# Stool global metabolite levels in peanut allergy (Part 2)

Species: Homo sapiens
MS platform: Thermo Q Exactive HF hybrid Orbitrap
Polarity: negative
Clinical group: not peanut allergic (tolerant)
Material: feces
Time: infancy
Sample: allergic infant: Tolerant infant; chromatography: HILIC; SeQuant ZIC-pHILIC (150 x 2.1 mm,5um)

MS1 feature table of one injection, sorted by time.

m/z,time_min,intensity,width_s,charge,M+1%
238.913,25.53,4.0e4,78,-,-
121.029,25.56,1.9e5,137,-,-
291.895,25.56,1.1e5,133,1,7
171.138,25.56,7.7e4,134,-,-
311.891,25.56,5.6e4,120,-,-
114.055,25.56,4.3e4,92,-,-
199.170,25.56,4.0e4,181,-,-
164.071,25.56,3.7e4,52,-,-
117.018,25.58,6.9e4,22,-,-
364.873,25.64,6.1e4,128,-,-
417.855,25.66,4.6e4,101,-,-
96.976,25.66,4.2e4,17,-,-
89.039,25.68,8.2e4,13,-,-
91.039,25.68,6.6e4,39,-,-
101.003,25.68,4.9e4,17,-,-
128.035,25.68,4.1e4,34,-,-
115.039,25.73,3.8e4,17,-,-
105.935,25.75,4.4e4,13,-,-
115.076,25.77,1.4e5,138,-,-
91.038,25.79,6.0e4,6,-,-
129.055,25.81,5.5e4,35,-,-
344.877,25.83,8.8e4,127,-,-
89.008,25.83,8.1e4,9,-,-
100.966,25.83,4.9e4,23,-,-
102.055,25.85,5.1e4,30,-,-
101.023,25.85,3.9e4,14,-,-
117.018,25.96,5.5e4,27,-,-
96.976,25.98,3.8e4,10,-,-
180.958,26.01,3.8e4,90,1,10
101.003,26.03,5.2e4,13,-,-
101.023,26.03,4.3e4,12,-,-
102.055,26.05,4.4e4,8,-,-
93.018,26.09,5.3e4,25,-,-
96.976,26.09,3.9e4,12,-,-
294.904,26.11,2.9e5,111,-,-
89.038,26.11,6.4e4,12,-,-
105.935,26.11,4.3e4,47,-,-
450.841,26.11,4.3e4,72,-,-
101.002,26.13,4.7e4,8,-,-
101.023,26.13,4.5e4,7,-,-
89.008,26.16,8.4e4,25,-,-
101.003,26.18,6.9e4,8,-,-
89.039,26.20,8.7e4,20,-,-
101.980,26.20,5.3e4,15,-,-
102.055,26.23,3.7e4,12,-,-
151.039,26.23,3.6e4,65,-,-
84.990,26.25,3.9e4,60,-,-
117.055,26.25,3.8e4,23,-,-
91.037,26.25,3.6e4,30,-,-
145.978,26.29,4.0e4,39,-,-
400.868,26.31,2.9e5,96,-,-
612.796,26.31,7.8e4,44,-,-
100.966,26.31,7.6e4,36,-,-
91.005,26.31,3.7e4,29,-,-
506.832,26.33,5.7e4,89,1,8
114.055,26.33,4.5e4,49,-,-
94.963,26.33,3.7e4,9,-,-
140.977,26.36,1.0e5,31,-,-
367.882,26.36,9.7e4,45,-,-
96.987,26.36,7.0e4,34,-,-
356.904,26.36,4.3e4,115,-,-
156.942,26.38,2.8e5,469,-,-
334.896,26.38,1.8e5,111,1,5
89.038,26.38,3.9e4,14,-,-
80.011,26.40,2.5e5,47,-,-
347.885,26.40,1.5e5,51,-,-
272.922,26.40,9.3e4,111,-,-
440.860,26.40,6.3e4,91,-,-
484.850,26.40,4.7e4,87,-,-
102.055,26.40,4.4e4,14,-,-
101.003,26.42,7.2e4,21,-,-
206.949,26.42,6.1e4,93,-,-
129.055,26.42,5.5e4,86,-,-
120.971,26.42,3.9e4,13,-,-
824.725,26.44,4.0e4,44,-,-
101.980,26.48,7.0e4,28,-,-
94.963,26.48,3.8e4,31,-,-
397.859,26.50,5.5e4,105,-,-
105.935,26.50,3.9e4,21,-,-
151.039,26.50,3.7e4,28,-,-
89.008,26.52,8.3e4,41,-,-
117.018,26.55,4.6e4,32,-,-
102.055,26.55,4.2e4,17,-,-
101.002,26.65,4.4e4,21,-,-
94.963,26.68,3.8e4,12,-,-
117.018,26.70,5.1e4,49,-,-
93.018,26.70,4.5e4,36,-,-
92.021,26.72,8.8e4,368,-,-
93.000,26.72,8.7e4,151,-,-
101.023,26.72,4.7e4,39,-,-
91.036,26.72,3.8e4,25,-,-
115.076,26.81,1.2e5,85,-,-
91.039,26.87,7.3e4,108,-,-
89.008,26.87,5.4e4,9,-,-
288.887,26.87,4.8e4,39,-,-
394.851,26.89,7.1e4,39,-,-
101.980,26.89,3.9e4,25,-,-
89.038,26.91,5.0e4,8,-,-
114.055,26.96,4.3e4,9,-,-
95.979,26.98,6.2e4,51,-,-
101.023,26.98,4.3e4,14,-,-
93.018,26.98,3.7e4,14,-,-
94.963,26.98,3.6e4,23,-,-
103.039,27.02,6.8e4,54,-,-
102.055,27.02,4.1e4,24,-,-
74.993,27.11,1.2e5,75,-,-
89.008,27.11,7.2e4,10,-,-
89.039,27.13,8.5e4,35,-,-
93.018,27.15,4.8e4,20,-,-
102.055,27.22,4.1e4,21,-,-
310.878,27.24,4.2e4,15,-,-
244.905,27.26,5.6e4,13,-,-
120.972,27.26,3.9e4,29,-,-
204.913,27.33,2.2e5,25,-,-
118.957,27.33,5.1e4,7,-,-
115.039,27.35,3.6e4,31,-,-
260.880,27.40,5.5e4,65,-,-
89.009,27.40,4.2e4,8,-,-
118.957,27.42,1.8e5,5,-,-
101.023,27.42,4.5e4,28,-,-
114.055,27.44,4.2e4,28,-,-
131.071,27.44,4.2e4,17,-,-
162.939,27.47,5.6e4,62,-,-
117.018,27.47,4.7e4,31,-,-
102.055,27.47,3.9e4,8,-,-
105.935,27.49,3.9e4,23,-,-
128.034,27.49,3.6e4,18,-,-
117.954,27.51,4.5e4,16,-,-
117.055,27.51,3.8e4,23,-,-
160.986,27.56,1.1e5,9,-,-
160.911,27.58,1.2e5,9,-,-
139.944,27.58,4.6e4,11,-,-
117.962,27.58,4.3e4,19,-,-
91.036,27.58,3.8e4,23,-,-
116.982,27.60,1.6e5,11,-,-
218.913,27.60,4.2e4,8,-,-
115.039,27.60,4.2e4,11,-,-
159.965,27.60,3.9e4,8,-,-
156.951,27.60,3.8e4,30,-,-
129.091,27.60,3.7e4,23,-,-
93.000,27.63,6.6e4,17,-,-
278.852,27.63,4.7e4,18,-,-
233.154,27.63,3.8e4,212,-,-
161.952,27.65,2.4e5,29,-,-
116.936,27.65,1.9e5,27,-,-
139.945,27.65,6.9e4,23,-,-
161.944,27.65,6.5e4,40,-,-
140.978,27.65,6.3e4,11,-,-
198.854,27.65,6.0e4,22,-,-
131.071,27.65,5.2e4,14,-,-
115.975,27.65,4.4e4,8,-,-
102.055,27.65,4.3e4,33,-,-
238.885,27.65,4.1e4,24,-,-
95.967,27.65,4.0e4,15,-,-
236.795,27.65,3.7e4,22,-,-
160.912,27.67,1.6e5,8,-,-
160.986,27.67,1.3e5,12,-,-
91.039,27.67,6.8e4,21,-,-
103.039,27.67,6.8e4,39,-,-
198.855,27.67,5.2e4,9,-,-
96.976,27.67,4.3e4,10,-,-
141.973,27.69,2.5e5,29,-,-
119.001,27.69,1.7e5,27,-,-
182.910,27.69,5.9e4,19,-,-
156.913,27.71,1.9e5,23,-,-
360.862,27.71,1.6e5,20,-,-
254.872,27.71,1.3e5,16,-,-
140.978,27.71,1.3e5,24,-,-
74.967,27.71,7.2e4,13,-,-
159.965,27.71,5.8e4,7,2,33
117.954,27.71,5.2e4,24,-,-
240.857,27.71,4.5e4,18,-,-
376.771,27.71,4.3e4,22,-,-
114.055,27.71,4.2e4,17,-,-
160.985,27.73,1.8e5,11,-,-
160.911,27.73,1.4e5,5,-,-
162.953,27.73,1.3e5,27,-,-
222.885,27.73,1.3e5,28,-,-
374.773,27.73,1.1e5,16,-,-
244.931,27.73,8.2e4,35,-,-
218.914,27.73,6.9e4,15,-,-
140.004,27.73,6.5e4,14,-,-
96.001,27.73,4.6e4,16,-,-
304.869,27.73,4.3e4,15,-,-
91.037,27.73,3.9e4,21,-,-
360.797,27.73,3.8e4,11,-,-
159.066,27.73,3.6e4,17,-,-
276.853,27.75,1.7e5,26,-,-
97.983,27.75,1.2e5,19,-,-
282.887,27.75,1.2e5,33,-,-
184.929,27.75,6.5e4,38,-,-
498.774,27.75,5.8e4,19,-,-
128.034,27.75,5.2e4,17,-,-
322.841,27.75,4.9e4,26,-,-
199.170,27.75,4.2e4,22,-,-
115.975,27.75,4.1e4,10,-,-
123.980,27.75,3.8e4,16,-,-
398.818,27.77,2.7e5,20,1,4
200.941,27.77,1.9e5,37,-,-
300.859,27.77,1.7e5,19,-,-
254.863,27.77,1.3e5,26,-,-
420.800,27.77,1.2e5,26,-,-
101.060,27.77,1.1e5,17,-,-
89.008,27.77,9.7e4,5,-,-
93.000,27.77,7.8e4,15,-,-
294.826,27.77,6.5e4,15,-,-
382.844,27.77,6.3e4,25,-,-
536.730,27.77,6.1e4,17,-,-
182.910,27.77,5.5e4,16,-,-
161.957,27.77,5.2e4,15,-,-
436.774,27.79,2.4e5,20,-,-
320.843,27.79,2.4e5,27,-,-
292.828,27.79,1.9e5,22,-,-
116.982,27.79,1.8e5,6,-,-
177.931,27.79,1.8e5,22,-,-
242.895,27.79,1.7e5,23,-,-
116.936,27.79,1.3e5,7,-,-
156.939,27.79,9.7e4,38,-,-
358.799,27.79,9.6e4,24,-,-
100.964,27.79,8.9e4,16,-,-
438.772,27.79,8.3e4,16,-,-
93.018,27.79,5.2e4,31,-,-
115.039,27.79,4.6e4,38,-,-
183.965,27.79,4.5e4,24,-,-
474.729,27.79,4.3e4,23,-,-
458.756,27.79,3.8e4,11,-,-
144.954,27.81,9.1e4,32,-,-
129.055,27.81,7.1e4,26,-,-
101.023,27.81,5.7e4,42,-,-
171.139,27.81,5.5e4,9,-,-
151.039,27.81,5.0e4,21,-,-
96.976,27.81,4.8e4,21,-,-
160.911,27.83,1.5e5,10,-,-
117.954,27.83,5.7e4,22,-,-
129.091,27.83,4.2e4,14,-,-
116.981,27.86,1.3e5,12,-,-
92.021,27.88,7.3e4,17,-,-
131.071,27.90,4.7e4,14,-,-
98.024,27.90,4.7e4,25,-,-
164.071,27.90,3.7e4,33,-,-
145.050,27.92,5.0e4,21,-,-
114.055,27.92,4.8e4,12,-,-
128.035,27.92,4.5e4,16,-,-
156.943,27.92,3.6e4,14,-,-
143.071,27.94,1.2e5,294,-,-
89.038,27.96,9.4e4,19,-,-
117.962,27.96,4.5e4,6,-,-
120.971,27.96,4.4e4,31,-,-
116.936,28.00,1.1e5,8,-,-
89.008,28.02,9.1e4,16,-,-
171.138,28.02,5.6e4,39,-,-
119.001,28.02,5.6e4,8,-,-
91.005,28.02,4.0e4,44,-,-
94.963,28.02,3.7e4,8,-,-
95.979,28.04,6.3e4,119,-,-
97.983,28.04,4.7e4,13,-,-
103.039,28.09,6.3e4,55,-,-
89.008,28.11,8.1e4,18,-,-
114.055,28.11,3.7e4,33,-,-
94.963,28.11,3.7e4,8,-,-
89.039,28.13,7.2e4,6,-,-
342.825,28.13,3.9e4,28,-,-
102.055,28.15,5.2e4,23,-,-
117.018,28.15,4.9e4,22,-,-
95.979,28.15,4.5e4,10,-,-
93.018,28.15,4.0e4,22,-,-
91.037,28.15,3.8e4,23,-,-
89.038,28.19,8.5e4,23,-,-
101.023,28.19,5.8e4,17,-,-
131.071,28.19,4.2e4,26,-,-
121.029,28.21,1.7e5,169,-,-
136.076,28.21,1.5e5,102,-,-
118.957,28.21,1.0e5,5,-,-
89.008,28.21,6.2e4,13,-,-
102.055,28.21,3.8e4,8,-,-
74.993,28.23,9.4e4,13,-,-
238.889,28.28,3.7e4,32,-,-
129.055,28.30,4.0e4,16,1,6
94.963,28.32,3.8e4,13,-,-
101.023,28.36,3.8e4,20,-,-
89.009,28.41,7.0e4,5,-,-
115.039,28.41,3.6e4,25,-,-
244.906,28.43,5.9e4,26,-,-
117.019,28.43,3.7e4,17,-,-
102.055,28.45,3.7e4,20,-,-
140.965,28.47,3.8e4,17,-,-
91.039,28.56,7.5e4,42,-,-
74.993,28.59,1.4e5,95,-,-
134.960,28.59,1.2e5,48,-,-
89.009,28.63,8.2e4,16,-,-
89.039,28.63,6.7e4,8,-,-
93.018,28.65,4.7e4,9,-,-
89.038,28.67,7.8e4,9,-,-
91.039,28.70,6.3e4,8,-,-
131.071,28.70,4.1e4,37,-,-
102.055,28.72,3.8e4,28,-,-
120.972,28.74,3.9e4,28,-,-
101.023,28.76,4.1e4,24,-,-
114.055,28.76,3.8e4,13,-,-
122.967,28.79,1.9e5,83,-,-
89.008,28.89,6.8e4,9,-,-
91.039,28.94,6.4e4,39,-,-
129.055,28.94,4.3e4,46,-,-
103.039,29.05,6.8e4,82,-,-
101.023,29.05,3.8e4,12,-,-
134.960,29.07,1.2e5,39,-,-
102.055,29.07,4.1e4,30,-,-
89.038,29.09,7.0e4,4,-,-
89.038,29.14,8.0e4,18,-,-
93.018,29.16,4.1e4,12,-,-
89.008,29.18,8.0e4,18,-,-
131.071,29.18,4.0e4,45,-,-
120.971,29.18,3.8e4,9,-,-
93.018,29.25,4.5e4,5,-,-
102.055,29.38,4.4e4,21,-,-
120.972,29.40,4.3e4,12,-,-
117.018,29.40,3.6e4,30,-,-
140.965,29.42,4.7e4,63,-,-
101.023,29.42,4.7e4,24,-,-
131.071,29.42,3.6e4,17,-,-
134.960,29.47,1.2e5,37,-,-
89.008,29.47,7.5e4,16,-,-
89.039,29.51,8.4e4,17,-,-
114.055,29.51,4.1e4,20,-,-
120.972,29.53,4.4e4,12,-,-
89.038,29.68,8.3e4,9,-,-
101.023,29.68,4.1e4,24,-,-
89.008,29.73,8.1e4,16,-,-
120.972,29.79,4.8e4,16,-,-
